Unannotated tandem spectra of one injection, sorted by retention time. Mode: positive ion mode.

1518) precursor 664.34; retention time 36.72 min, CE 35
(403.34, 106)
(404.28, 117)
(517.33, 106)
(550.18, 97)
(551.42, 246)
(570.92, 71)
(617.88, 68)
(619.42, 168)
(627.99, 116)
(629.35, 125)
(636.39, 309)
(645.21, 112)
(646.24, 999)
(647.47, 748)

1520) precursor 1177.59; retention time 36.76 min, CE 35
(761.41, 235)
(860.49, 165)
(878.33, 567)
(991.46, 199)
(1046.66, 121)
(1064.52, 475)
(1078.59, 428)
(1102.70, 244)
(1141.21, 169)
(1142.68, 204)
(1149.71, 541)
(1159.21, 999)
(1159.94, 703)
(1160.61, 690)

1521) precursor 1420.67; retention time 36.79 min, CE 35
(1120.57, 111)
(1121.72, 88)
(1161.00, 100)
(1178.71, 133)
(1275.40, 91)
(1289.35, 108)
(1291.66, 162)
(1307.59, 193)
(1321.70, 140)
(1375.72, 149)
(1385.66, 268)
(1392.71, 294)
(1402.77, 777)
(1403.81, 999)

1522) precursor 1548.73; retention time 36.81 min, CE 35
(779.29, 101)
(878.43, 81)
(1120.50, 91)
(1207.36, 108)
(1306.55, 81)
(1434.13, 96)
(1506.74, 95)
(1512.63, 174)
(1514.08, 170)
(1520.16, 128)
(1520.95, 95)
(1529.76, 82)
(1530.73, 357)
(1531.80, 999)

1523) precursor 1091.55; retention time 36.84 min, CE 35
(663.40, 204)
(798.35, 220)
(857.62, 243)
(862.71, 224)
(910.37, 285)
(911.43, 276)
(928.40, 463)
(944.89, 208)
(955.00, 219)
(1026.46, 915)
(1027.67, 714)
(1072.87, 307)
(1073.70, 613)
(1074.67, 999)

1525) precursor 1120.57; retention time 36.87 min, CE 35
(860.47, 73)
(878.73, 162)
(973.48, 97)
(989.58, 125)
(990.51, 73)
(991.50, 130)
(1007.45, 512)
(1021.48, 185)
(1075.28, 88)
(1076.11, 94)
(1083.86, 82)
(1092.55, 497)
(1102.46, 999)
(1103.64, 652)

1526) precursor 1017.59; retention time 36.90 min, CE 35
(880.89, 243)
(894.82, 308)
(902.80, 347)
(971.43, 184)
(973.14, 145)
(980.96, 198)
(981.95, 297)
(982.75, 162)
(986.42, 246)
(987.70, 315)
(995.29, 173)
(998.80, 763)
(999.72, 999)
(1000.69, 794)

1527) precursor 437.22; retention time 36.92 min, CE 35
(178.16, 54)
(221.14, 49)
(248.99, 351)
(267.07, 262)
(324.14, 114)
(352.11, 62)
(391.19, 89)
(392.33, 56)
(393.07, 132)
(400.93, 65)
(409.24, 500)
(416.93, 103)
(419.03, 999)
(420.07, 130)

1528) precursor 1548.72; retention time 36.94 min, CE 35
(991.59, 149)
(994.33, 77)
(1120.37, 69)
(1291.58, 72)
(1306.51, 89)
(1368.51, 70)
(1402.61, 101)
(1417.61, 64)
(1432.90, 80)
(1449.64, 71)
(1513.74, 85)
(1514.77, 116)
(1530.77, 629)
(1531.75, 999)

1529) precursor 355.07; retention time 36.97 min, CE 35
(233.09, 25)
(267.05, 999)
(284.91, 94)
(291.18, 62)
(310.96, 94)
(313.30, 24)
(318.95, 24)
(326.26, 25)
(335.03, 28)
(336.37, 147)
(337.06, 390)
(338.00, 61)
(338.97, 25)
(354.89, 50)

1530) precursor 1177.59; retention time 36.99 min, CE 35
(860.39, 166)
(877.88, 90)
(878.69, 237)
(991.50, 89)
(1048.70, 104)
(1062.95, 88)
(1064.51, 330)
(1078.48, 162)
(1131.42, 140)
(1140.62, 99)
(1149.54, 291)
(1150.27, 113)
(1159.46, 999)
(1160.57, 503)

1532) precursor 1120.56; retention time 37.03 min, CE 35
(551.41, 122)
(878.52, 235)
(989.51, 139)
(1005.21, 170)
(1007.55, 707)
(1021.40, 160)
(1074.55, 100)
(1075.60, 155)
(1084.51, 106)
(1085.51, 164)
(1092.49, 413)
(1101.39, 120)
(1102.64, 999)
(1103.60, 813)

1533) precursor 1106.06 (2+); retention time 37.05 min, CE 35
(664.42, 255)
(878.40, 453)
(991.58, 469)
(1069.80, 266)
(1087.87, 751)
(1088.73, 999)
(1091.42, 458)
(1092.81, 252)
(1220.55, 568)
(1333.74, 513)
(1432.52, 373)
(1433.82, 272)
(1547.82, 579)
(1548.75, 520)

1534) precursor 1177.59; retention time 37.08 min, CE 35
(761.30, 178)
(779.52, 165)
(878.42, 372)
(991.58, 342)
(1062.62, 186)
(1064.65, 421)
(1074.93, 187)
(1078.37, 199)
(1102.53, 188)
(1141.39, 204)
(1149.71, 214)
(1158.98, 247)
(1159.60, 999)
(1160.67, 983)

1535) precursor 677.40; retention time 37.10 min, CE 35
(417.21, 165)
(541.08, 151)
(554.99, 261)
(563.09, 258)
(583.00, 226)
(630.86, 190)
(632.97, 336)
(634.05, 184)
(638.90, 149)
(640.97, 349)
(657.04, 305)
(658.51, 630)
(659.17, 999)
(660.06, 485)

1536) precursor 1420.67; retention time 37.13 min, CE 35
(779.56, 112)
(878.50, 143)
(1102.97, 88)
(1120.68, 96)
(1274.77, 149)
(1291.80, 104)
(1307.55, 209)
(1321.69, 169)
(1375.77, 120)
(1384.66, 161)
(1385.79, 168)
(1401.19, 76)
(1402.67, 910)
(1403.70, 999)

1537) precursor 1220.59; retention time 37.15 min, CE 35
(516.32, 42)
(782.19, 45)
(801.52, 42)
(927.33, 53)
(985.52, 96)
(1034.63, 70)
(1039.60, 53)
(1057.60, 51)
(1091.49, 48)
(1181.37, 84)
(1190.02, 56)
(1200.99, 67)
(1202.51, 999)
(1203.55, 158)

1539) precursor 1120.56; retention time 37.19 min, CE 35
(860.48, 141)
(878.58, 208)
(973.43, 148)
(989.44, 163)
(991.67, 198)
(1006.97, 194)
(1007.61, 677)
(1021.55, 169)
(1075.60, 164)
(1085.52, 147)
(1092.68, 475)
(1101.82, 148)
(1102.58, 999)
(1103.55, 917)

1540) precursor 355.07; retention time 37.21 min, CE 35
(267.01, 999)
(284.37, 46)
(285.05, 113)
(291.11, 73)
(295.16, 27)
(310.31, 28)
(311.07, 64)
(311.97, 35)
(327.00, 49)
(336.46, 172)
(337.06, 465)
(338.05, 77)
(339.03, 37)
(355.06, 26)

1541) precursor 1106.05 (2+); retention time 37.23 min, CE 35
(664.25, 227)
(956.67, 210)
(991.50, 274)
(1069.95, 202)
(1083.44, 187)
(1087.63, 527)
(1088.58, 999)
(1089.57, 290)
(1091.51, 284)
(1092.61, 222)
(1333.54, 275)
(1433.51, 226)
(1547.91, 329)
(1695.91, 205)

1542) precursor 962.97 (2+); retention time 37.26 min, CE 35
(803.25, 438)
(840.55, 434)
(848.34, 688)
(849.04, 609)
(878.49, 755)
(896.36, 598)
(897.22, 455)
(905.23, 559)
(944.44, 447)
(991.54, 534)
(1045.52, 589)
(1046.55, 421)
(1120.54, 999)
(1121.59, 427)

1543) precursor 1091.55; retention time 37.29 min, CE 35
(569.40, 99)
(718.01, 93)
(798.95, 94)
(840.45, 98)
(845.12, 90)
(863.55, 107)
(944.53, 160)
(976.95, 150)
(1026.58, 999)
(1027.57, 513)
(1072.55, 324)
(1073.33, 330)
(1074.20, 456)
(1074.88, 90)

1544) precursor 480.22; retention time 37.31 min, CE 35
(252.17, 107)
(385.95, 65)
(386.91, 49)
(434.07, 61)
(435.37, 48)
(436.13, 53)
(436.96, 71)
(438.82, 72)
(443.76, 46)
(452.01, 84)
(460.08, 47)
(461.99, 999)
(463.05, 283)
(479.99, 121)

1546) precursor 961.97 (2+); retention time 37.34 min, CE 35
(803.28, 346)
(839.84, 704)
(848.66, 961)
(878.48, 999)
(896.72, 625)
(905.18, 829)
(932.47, 427)
(991.53, 619)
(992.65, 247)
(1045.51, 644)
(1046.62, 232)
(1120.59, 958)
(1121.62, 361)
(1420.64, 270)

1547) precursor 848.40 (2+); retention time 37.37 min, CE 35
(711.84, 153)
(733.82, 259)
(754.48, 179)
(755.35, 149)
(774.85, 223)
(783.30, 176)
(812.00, 264)
(817.83, 148)
(825.51, 195)
(827.74, 179)
(829.33, 400)
(830.32, 926)
(831.24, 999)
(834.51, 279)

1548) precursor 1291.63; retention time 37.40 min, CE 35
(663.96, 126)
(878.47, 517)
(991.48, 375)
(1102.70, 134)
(1120.62, 679)
(1177.89, 199)
(1178.79, 216)
(1246.58, 125)
(1256.76, 134)
(1263.67, 502)
(1272.90, 289)
(1273.92, 999)
(1274.68, 840)
(1275.70, 141)

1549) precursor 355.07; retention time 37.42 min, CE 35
(233.04, 38)
(266.98, 999)
(282.98, 27)
(284.93, 175)
(291.00, 62)
(309.14, 41)
(310.83, 90)
(326.36, 53)
(335.06, 34)
(336.27, 140)
(337.02, 436)
(338.08, 73)
(339.14, 48)
(354.86, 48)

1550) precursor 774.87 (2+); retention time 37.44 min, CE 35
(557.39, 268)
(652.96, 335)
(659.94, 227)
(661.01, 417)
(679.92, 231)
(680.88, 229)
(710.95, 283)
(738.93, 320)
(754.05, 305)
(756.03, 790)
(756.83, 999)
(757.62, 790)
(878.51, 362)
(991.78, 219)

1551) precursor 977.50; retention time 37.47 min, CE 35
(633.51, 54)
(701.24, 49)
(767.52, 51)
(814.40, 56)
(841.01, 82)
(854.53, 62)
(862.74, 229)
(896.53, 68)
(913.54, 999)
(931.86, 56)
(955.63, 62)
(958.77, 290)
(959.99, 259)
(963.25, 55)

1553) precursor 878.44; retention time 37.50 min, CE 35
(551.21, 99)
(664.57, 98)
(692.30, 101)
(761.35, 153)
(763.58, 138)
(765.36, 460)
(779.59, 115)
(832.66, 80)
(833.54, 171)
(843.43, 195)
(850.48, 551)
(859.53, 84)
(860.38, 999)
(861.45, 825)

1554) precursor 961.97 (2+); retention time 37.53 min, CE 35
(774.97, 318)
(803.32, 297)
(839.79, 665)
(848.59, 894)
(878.50, 895)
(879.52, 314)
(891.23, 290)
(896.74, 570)
(905.14, 905)
(932.37, 511)
(991.53, 574)
(1045.48, 560)
(1120.61, 999)
(1121.64, 378)

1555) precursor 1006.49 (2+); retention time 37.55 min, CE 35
(840.18, 449)
(848.41, 445)
(878.39, 815)
(892.33, 435)
(896.39, 775)
(904.84, 849)
(905.53, 500)
(962.36, 821)
(988.57, 999)
(989.44, 811)
(991.50, 690)
(992.54, 437)
(1120.62, 686)
(1134.48, 685)

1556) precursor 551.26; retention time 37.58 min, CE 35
(252.09, 165)
(429.14, 114)
(437.08, 134)
(457.01, 159)
(506.26, 145)
(507.10, 153)
(509.95, 114)
(515.10, 171)
(516.19, 162)
(523.25, 335)
(530.95, 153)
(532.65, 778)
(533.32, 643)
(534.28, 999)

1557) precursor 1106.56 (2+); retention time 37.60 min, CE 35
(956.95, 265)
(991.64, 333)
(1066.29, 140)
(1074.63, 127)
(1087.90, 610)
(1088.61, 999)
(1089.59, 237)
(1091.55, 236)
(1092.65, 171)
(1220.63, 153)
(1221.95, 135)
(1333.96, 300)
(1433.32, 180)
(1548.53, 161)

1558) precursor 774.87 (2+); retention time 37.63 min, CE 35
(639.15, 131)
(652.17, 152)
(653.09, 167)
(661.08, 185)
(680.91, 208)
(728.00, 123)
(730.07, 174)
(738.31, 265)
(739.10, 148)
(755.27, 167)
(756.19, 579)
(757.19, 999)
(765.72, 130)
(774.90, 113)

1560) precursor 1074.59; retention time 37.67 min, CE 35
(617.39, 310)
(639.38, 279)
(667.39, 440)
(684.47, 294)
(685.39, 551)
(702.39, 359)
(770.27, 316)
(780.38, 297)
(797.78, 679)
(798.54, 517)
(815.37, 674)
(846.46, 999)
(928.39, 312)
(1057.60, 291)

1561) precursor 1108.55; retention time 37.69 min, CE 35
(465.29, 170)
(610.29, 78)
(627.41, 182)
(644.46, 661)
(763.28, 211)
(781.41, 101)
(823.58, 159)
(882.37, 330)
(937.51, 208)
(994.59, 97)
(1073.48, 148)
(1080.57, 154)
(1090.54, 528)
(1091.62, 999)

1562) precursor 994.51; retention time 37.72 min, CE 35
(465.22, 88)
(530.39, 135)
(739.50, 93)
(768.28, 79)
(881.32, 259)
(949.56, 128)
(950.52, 218)
(958.60, 221)
(959.46, 177)
(965.85, 77)
(966.65, 460)
(975.97, 365)
(976.66, 999)
(977.51, 950)

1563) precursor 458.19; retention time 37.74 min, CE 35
(228.94, 155)
(230.07, 180)
(343.18, 74)
(345.04, 999)
(373.07, 100)
(395.12, 90)
(412.05, 73)
(413.10, 206)
(414.95, 229)
(422.06, 70)
(423.25, 212)
(430.12, 795)
(440.02, 635)
(441.11, 384)

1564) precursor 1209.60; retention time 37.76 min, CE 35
(823.48, 46)
(1096.52, 40)
(1108.62, 47)
(1147.81, 45)
(1148.58, 75)
(1163.69, 58)
(1165.53, 501)
(1173.45, 98)
(1174.57, 146)
(1175.55, 36)
(1181.48, 154)
(1191.02, 120)
(1191.65, 999)
(1192.65, 355)

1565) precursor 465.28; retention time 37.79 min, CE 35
(211.19, 32)
(239.15, 30)
(319.12, 40)
(352.15, 144)
(362.09, 96)
(370.95, 70)
(380.20, 140)
(419.20, 135)
(421.23, 96)
(429.12, 42)
(437.28, 479)
(445.09, 44)
(447.12, 999)
(448.13, 92)

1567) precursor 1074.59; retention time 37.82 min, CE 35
(617.42, 399)
(639.18, 398)
(667.45, 349)
(683.30, 331)
(684.38, 526)
(685.31, 606)
(702.30, 509)
(780.32, 373)
(797.81, 393)
(798.49, 819)
(815.40, 689)
(846.41, 999)
(1055.69, 499)
(1057.30, 360)

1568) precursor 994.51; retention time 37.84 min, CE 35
(530.33, 116)
(739.44, 150)
(865.67, 171)
(881.55, 179)
(948.62, 102)
(949.68, 130)
(950.68, 234)
(958.46, 235)
(959.52, 173)
(965.58, 112)
(966.51, 461)
(975.90, 441)
(976.69, 999)
(977.63, 841)

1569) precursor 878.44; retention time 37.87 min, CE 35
(551.42, 108)
(664.33, 123)
(747.49, 97)
(761.44, 132)
(763.46, 175)
(764.29, 139)
(765.35, 424)
(833.44, 115)
(841.83, 153)
(843.61, 170)
(850.51, 480)
(859.32, 207)
(860.43, 999)
(861.39, 889)

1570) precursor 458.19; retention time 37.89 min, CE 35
(229.05, 239)
(230.10, 204)
(344.54, 186)
(345.19, 948)
(412.03, 193)
(413.24, 248)
(414.14, 193)
(415.12, 525)
(423.06, 203)
(429.57, 196)
(430.18, 709)
(439.22, 239)
(440.09, 999)
(441.12, 542)

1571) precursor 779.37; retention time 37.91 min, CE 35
(437.38, 114)
(480.30, 190)
(551.32, 366)
(664.49, 430)
(666.36, 385)
(684.97, 117)
(734.49, 135)
(735.37, 142)
(742.94, 200)
(744.29, 252)
(751.42, 338)
(760.55, 366)
(761.33, 999)
(762.39, 709)

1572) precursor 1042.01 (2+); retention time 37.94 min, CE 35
(878.55, 370)
(896.69, 172)
(905.50, 235)
(953.66, 177)
(962.22, 403)
(988.82, 358)
(989.47, 260)
(991.51, 324)
(997.81, 999)
(1024.75, 233)
(1092.43, 184)
(1120.68, 467)
(1548.74, 205)
(1695.67, 183)

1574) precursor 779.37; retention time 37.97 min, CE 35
(480.34, 203)
(551.27, 275)
(656.97, 214)
(664.36, 395)
(665.19, 242)
(666.43, 366)
(734.67, 148)
(742.65, 154)
(743.39, 184)
(744.52, 175)
(751.40, 324)
(760.74, 639)
(761.54, 999)
(762.48, 749)

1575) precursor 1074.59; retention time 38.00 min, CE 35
(586.40, 273)
(617.46, 508)
(639.14, 254)
(667.23, 310)
(685.42, 303)
(702.28, 368)
(770.35, 252)
(798.20, 539)
(815.30, 730)
(846.53, 999)
(911.58, 385)
(1055.73, 596)
(1056.59, 889)
(1057.61, 266)

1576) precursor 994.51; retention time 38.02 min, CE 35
(530.26, 84)
(865.63, 195)
(866.43, 81)
(871.60, 75)
(880.64, 71)
(881.59, 94)
(949.51, 84)
(950.59, 155)
(958.44, 168)
(959.41, 150)
(966.53, 358)
(975.39, 131)
(976.41, 999)
(977.57, 604)

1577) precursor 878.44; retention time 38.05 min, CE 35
(650.23, 109)
(761.40, 106)
(763.69, 223)
(764.78, 147)
(765.43, 366)
(779.41, 176)
(832.59, 72)
(833.66, 138)
(841.79, 113)
(843.12, 152)
(850.41, 494)
(859.52, 91)
(860.35, 999)
(861.45, 902)

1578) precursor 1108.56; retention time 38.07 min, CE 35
(465.40, 128)
(627.44, 252)
(644.27, 696)
(763.37, 167)
(781.38, 130)
(882.37, 317)
(937.62, 134)
(994.50, 163)
(1072.24, 172)
(1073.15, 158)
(1089.37, 147)
(1090.25, 612)
(1090.90, 130)
(1091.62, 999)

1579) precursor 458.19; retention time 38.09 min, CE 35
(230.02, 154)
(232.97, 117)
(343.13, 121)
(345.09, 754)
(413.10, 183)
(414.19, 196)
(415.01, 517)
(423.12, 169)
(429.63, 178)
(430.34, 611)
(439.24, 200)
(440.04, 999)
(441.09, 631)
(457.79, 137)

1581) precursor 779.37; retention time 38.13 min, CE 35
(480.23, 191)
(534.28, 164)
(551.17, 351)
(664.49, 458)
(665.17, 157)
(666.41, 271)
(685.00, 159)
(733.10, 218)
(734.65, 250)
(743.04, 274)
(751.59, 153)
(760.84, 999)
(761.55, 595)
(762.38, 753)

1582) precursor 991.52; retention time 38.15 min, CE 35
(664.12, 138)
(860.48, 177)
(862.45, 122)
(876.65, 244)
(878.46, 611)
(927.01, 95)
(927.66, 165)
(946.26, 122)
(947.37, 104)
(956.43, 96)
(963.66, 365)
(972.67, 360)
(973.58, 999)
(974.57, 636)

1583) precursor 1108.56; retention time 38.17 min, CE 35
(465.34, 232)
(627.04, 119)
(644.29, 593)
(763.44, 167)
(781.38, 118)
(882.37, 303)
(937.68, 144)
(985.92, 116)
(1072.64, 194)
(1073.50, 129)
(1080.68, 137)
(1089.61, 288)
(1090.66, 633)
(1091.57, 999)

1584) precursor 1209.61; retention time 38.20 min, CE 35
(701.48, 118)
(745.25, 120)
(1108.62, 139)
(1147.71, 92)
(1148.66, 111)
(1165.07, 185)
(1165.72, 735)
(1168.17, 90)
(1173.64, 250)
(1174.64, 195)
(1181.67, 254)
(1191.03, 363)
(1191.65, 999)
(1192.65, 490)

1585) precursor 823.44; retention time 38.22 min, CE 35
(686.86, 125)
(692.21, 73)
(700.92, 78)
(709.05, 151)
(728.97, 72)
(763.95, 70)
(779.67, 74)
(787.33, 172)
(795.61, 298)
(803.03, 74)
(804.59, 355)
(805.53, 999)
(806.61, 126)
(809.33, 61)

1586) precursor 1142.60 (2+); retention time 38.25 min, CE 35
(890.45, 385)
(910.59, 649)
(947.43, 656)
(969.64, 390)
(978.59, 442)
(1012.53, 360)
(1028.98, 551)
(1123.96, 624)
(1124.89, 664)
(1437.92, 474)
(1438.63, 582)
(1666.79, 412)
(1818.79, 999)
(1819.83, 786)

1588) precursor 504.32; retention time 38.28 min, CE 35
(217.13, 224)
(245.16, 338)
(260.19, 349)
(358.25, 171)
(410.92, 212)
(458.23, 148)
(460.08, 268)
(461.01, 304)
(462.97, 224)
(468.01, 232)
(485.66, 999)
(486.28, 705)
(486.98, 584)
(503.97, 213)

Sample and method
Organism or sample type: Homo sapiens
Acquired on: Thermo LTQ XL
Run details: treatment: exercise on treadmill; method: gel loaded with 175ug_Peptide; fraction: gel slice 10; material: sweat; chromatography: Reversed phase; Easy-Spray PepMap 50µm x 150µm, 100Å, 2µm
Study: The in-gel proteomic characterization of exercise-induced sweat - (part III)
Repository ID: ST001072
